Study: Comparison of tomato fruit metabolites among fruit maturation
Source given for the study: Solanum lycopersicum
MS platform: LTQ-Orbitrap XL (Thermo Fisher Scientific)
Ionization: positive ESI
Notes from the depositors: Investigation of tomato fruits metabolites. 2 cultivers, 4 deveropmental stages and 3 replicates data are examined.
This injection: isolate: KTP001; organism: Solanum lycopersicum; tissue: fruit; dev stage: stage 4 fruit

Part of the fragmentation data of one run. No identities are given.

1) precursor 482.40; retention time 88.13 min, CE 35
mass,relative abundance
283.08,734
465.07,999

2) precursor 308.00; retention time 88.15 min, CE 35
mass,relative abundance
201.84,139
207.99,47
209.07,50
243.94,553
244.98,81
265.84,396
279.93,999
290.15,53
307.89,899

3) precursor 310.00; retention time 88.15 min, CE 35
mass,relative abundance
203.88,107
244.00,187
245.96,344
247.09,48
267.80,438
281.89,999
309.91,940

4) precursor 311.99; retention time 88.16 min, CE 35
mass,relative abundance
203.97,104
205.83,53
245.90,505
246.94,44
247.92,232
269.83,464
283.84,856
293.96,82
295.09,41
311.91,999

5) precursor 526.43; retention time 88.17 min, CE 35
mass,relative abundance
327.15,999
508.94,568

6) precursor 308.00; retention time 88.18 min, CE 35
mass,relative abundance
201.84,188
208.06,53
209.00,44
243.90,551
245.04,75
265.78,465
279.83,999
290.03,47
307.91,992

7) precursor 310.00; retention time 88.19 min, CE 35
mass,relative abundance
201.84,53
203.93,99
243.91,195
245.89,374
267.85,426
281.92,982
309.96,999

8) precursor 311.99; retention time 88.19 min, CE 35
mass,relative abundance
203.80,80
205.85,57
226.94,50
245.96,298
247.00,41
248.04,222
269.84,491
283.89,999
294.04,70
311.96,783

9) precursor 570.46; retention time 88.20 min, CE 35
mass,relative abundance
371.11,999
541.55,60
553.01,327

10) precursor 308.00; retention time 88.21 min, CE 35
mass,relative abundance
201.98,133
208.01,53
209.06,51
243.92,536
245.07,72
265.84,419
279.90,938
290.15,50
307.91,999

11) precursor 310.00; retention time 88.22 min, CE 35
mass,relative abundance
201.92,40
203.86,110
244.02,188
245.94,368
267.86,459
281.90,938
309.90,999

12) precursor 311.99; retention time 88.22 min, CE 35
mass,relative abundance
203.85,101
205.93,65
245.98,375
247.00,86
247.95,219
269.87,429
283.90,999
293.93,82
295.05,59
311.90,902
